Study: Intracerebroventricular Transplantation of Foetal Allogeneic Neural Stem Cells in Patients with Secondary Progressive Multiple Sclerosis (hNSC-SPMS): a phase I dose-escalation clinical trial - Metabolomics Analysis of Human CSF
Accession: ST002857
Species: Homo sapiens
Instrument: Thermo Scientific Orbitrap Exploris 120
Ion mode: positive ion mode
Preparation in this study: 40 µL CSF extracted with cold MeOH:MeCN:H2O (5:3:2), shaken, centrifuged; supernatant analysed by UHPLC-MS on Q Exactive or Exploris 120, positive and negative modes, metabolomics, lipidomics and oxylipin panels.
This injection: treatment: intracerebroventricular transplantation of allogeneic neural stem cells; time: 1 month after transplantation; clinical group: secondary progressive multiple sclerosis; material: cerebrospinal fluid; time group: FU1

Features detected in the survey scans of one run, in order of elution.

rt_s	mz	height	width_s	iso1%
199	596.1379	1.9e5	4	-
199	449.1137	1.8e5	3	-
199	604.1043	1.4e5	2	-
200	429.0886	4.4e5	3	38
200	691.1094	3.1e5	2	-
200	770.8516	2.0e5	11	-
200	580.1238	1.9e5	2	-
200	359.0285	1.9e5	3	-
200	616.1411	2.3e5	3	-
200	566.8890	6.1e5	10	-
200	308.0257	3.9e5	3	-
200	640.1429	3.8e5	3	-
200	770.1257	3.7e5	3	78
200	595.1380	3.3e5	4	-
200	540.8898	3.2e5	5	-
200	654.2105	3.2e5	3	-
200	264.0903	3.0e5	3	-
200	225.0430	1.9e5	2	-
200	299.0618	5.9e5	3	-
200	519.1391	5.3e5	3	-
200	702.8637	4.7e5	4	-
200	520.1394	4.2e5	1	-
200	608.8778	4.1e5	4	-
200	838.8382	3.2e5	4	-
200	447.0998	2.6e5	1	-
200	786.6019	2.4e5	2	-
200	243.0710	2.2e5	2	-
201	667.1770	2.5e5	3	-
201	69.0447	2.4e5	2	-
201	627.1197	1.9e5	1	-
201	912.1972	1.7e5	1	-
201	702.2140	6.4e5	2	55
201	80.0495	5.7e5	2	-
201	114.0735	3.4e5	2	-
201	775.1569	2.4e5	2	65
201	130.1591	1.5e5	2	-
201	174.1276	1.4e5	2	-
201	723.1640	1.0e5	1	-
201	729.1513	8.7e4	1	-
201	521.1356	8.5e4	3	-
201	557.1739	7.7e4	2	-
201	261.1309	6.6e4	1	-
201	743.1748	6.1e4	1	-
201	538.1497	5.3e4	1	-
201	488.1107	5.2e4	1	-
201	145.9792	5.0e4	1	-
201	554.1762	5.4e5	3	-
201	426.2182	3.5e5	3	-
201	486.1126	2.7e5	21	-
201	709.1671	2.5e5	2	-
201	118.0864	1.6e5	2	-
201	705.2118	1.1e5	1	-
201	853.1336	7.5e4	1	68
201	915.1967	7.2e4	1	-
201	746.1554	7.2e4	2	75
201	105.9538	6.5e4	2	-
201	670.1742	6.3e4	2	-
201	762.1811	5.7e4	1	-
201	856.2078	4.5e4	2	-
201	100.1123	3.9e4	1	-
202	693.1176	1.9e5	2	70
202	797.3796	1.7e5	4	63
202	228.9557	8.5e4	2	-
202	720.2071	7.3e4	2	-
202	727.1437	5.2e4	1	-
202	871.3982	4.5e4	1	61
202	688.1617	4.3e4	1	-
202	809.5869	4.1e4	6	-
202	87.0918	1.8e5	1	-
202	95.0606	9.1e4	2	-
202	82.0526	7.6e4	2	-
202	810.5980	5.0e4	2	-
202	383.2042	4.6e4	22	-
202	166.0975	3.9e4	2	-
202	101.0711	3.9e4	2	-
202	140.0683	2.2e5	3	-
202	331.2843	2.0e5	3	-
202	175.0978	4.3e4	1	-
202	268.6609	4.0e4	3	-
203	179.0927	7.3e4	2	-
203	105.0425	5.1e4	2	-
203	202.1087	4.4e4	1	-
203	176.1056	4.2e4	2	-
203	449.2851	9.6e4	2	30
203	113.0711	5.8e5	2	-
203	124.0871	5.6e5	1	-
203	83.0605	4.5e5	2	-
203	739.6067	2.5e5	2	50
203	125.0710	4.5e4	3	-
203	386.2752	9.0e4	3	72
203	267.2683	7.6e4	2	-
203	826.5003	4.2e4	2	53
204	565.4297	5.0e4	2	75
204	859.1643	1.2e5	1	65
204	248.1476	9.6e4	4	-
204	694.1361	4.0e4	3	52
204	845.1131	3.9e5	2	67
205	619.0986	4.4e5	2	48
205	145.9855	2.8e5	6	-
205	691.1381	2.3e5	3	55
205	614.1432	1.8e5	2	52
205	806.2438	1.4e5	1	68
205	805.1493	1.2e5	2	56
205	841.1579	1.0e5	2	56
205	840.1574	9.6e4	2	-
205	556.8601	6.6e4	7	-
205	686.1827	2.8e5	3	59
205	487.1090	2.1e5	18	-
205	656.2265	1.8e5	3	59
205	799.1413	1.0e5	2	53
205	701.1379	7.6e4	3	49
205	718.2092	4.8e4	2	-
205	723.1646	7.8e4	3	74
205	655.1333	6.6e4	4	64
205	271.2268	3.8e4	8	-
205	223.0637	3.8e5	4	-
206	649.1246	1.7e5	3	56
206	135.0030	1.1e5	18	-
206	105.9537	7.4e4	2	-
206	218.9197	6.9e4	8	-
206	669.1559	4.0e4	3	56
206	775.1565	3.8e4	5	70
206	702.2140	5.9e5	3	56
206	723.1436	4.3e4	2	72
206	559.0955	1.3e5	2	45
206	103.9555	1.3e5	6	-
206	153.1135	5.9e4	3	-
207	411.0939	9.2e4	22	-
207	563.1258	5.7e4	8	-
207	554.1400	5.4e4	2	47
207	521.1184	5.0e4	2	48
207	503.1078	4.3e4	1	-
207	85.0762	3.4e5	2	-
207	128.1183	1.8e5	1	-
207	631.1717	1.1e5	4	46
207	881.2638	9.4e4	7	-
207	111.0919	9.3e4	2	-
207	931.2035	7.5e4	4	93
207	97.0762	7.0e4	2	-
207	110.0715	5.9e4	2	-
207	112.0871	5.8e4	2	-
207	124.0871	3.4e5	2	7
207	83.0605	2.4e5	3	-
207	87.0918	1.8e5	2	-
207	626.2160	1.7e5	4	47
207	675.4236	1.6e5	3	44
207	101.0712	8.9e4	3	-
207	925.1736	5.3e4	5	-
207	685.1872	4.1e4	4	-
207	113.0711	3.8e5	3	-
207	99.0555	3.6e5	2	-
207	123.0793	1.5e5	3	-
207	163.0978	1.3e5	3	-
207	179.0927	6.5e4	1	-
207	167.0927	4.0e4	3	-
207	161.0822	3.8e4	4	-
208	670.4683	9.6e4	3	-
208	171.1492	5.9e4	19	-
208	95.0605	4.5e4	2	-
208	114.0735	8.9e4	4	-
208	882.2616	8.4e4	6	-
208	653.1247	4.1e4	3	56
208	854.1758	5.7e4	3	-
208	817.1938	3.5e5	5	70
208	835.1238	3.2e5	3	74
208	693.1174	2.4e5	3	59
208	745.1546	1.9e5	4	71
208	727.1437	1.4e5	3	59
208	789.1180	6.3e4	2	56
208	927.1722	5.1e4	3	42
208	879.2471	4.7e4	5	-
209	879.1663	1.1e5	5	68
209	880.2638	1.1e5	7	-
209	877.1605	1.1e5	3	-
209	859.1303	9.4e4	3	59
209	688.1620	8.3e4	3	54
209	213.1418	6.6e4	19	-
209	926.1745	5.1e4	4	-
209	883.2611	4.6e4	6	-
209	709.1484	4.4e4	2	-
209	940.2311	5.6e4	3	70
209	787.6049	4.2e4	7	-
209	855.1751	4.0e4	3	-
210	878.1609	9.0e4	3	-
210	805.1495	7.3e4	2	76
210	154.9902	6.9e4	19	-
210	878.2468	5.6e4	5	-
210	938.2132	4.7e4	2	63
210	788.1636	1.3e5	2	-
210	942.2293	4.6e4	3	46
210	800.1422	5.5e4	2	79
210	124.0871	3.2e5	1	-
210	83.0605	2.6e5	1	-
210	163.0978	1.3e5	2	-
210	313.2738	1.1e5	1	-
210	101.0711	9.0e4	1	-
210	165.1135	5.6e4	1	-
212	671.1357	4.1e4	2	51
212	777.2334	6.0e4	4	56
212	855.2065	6.4e4	7	-
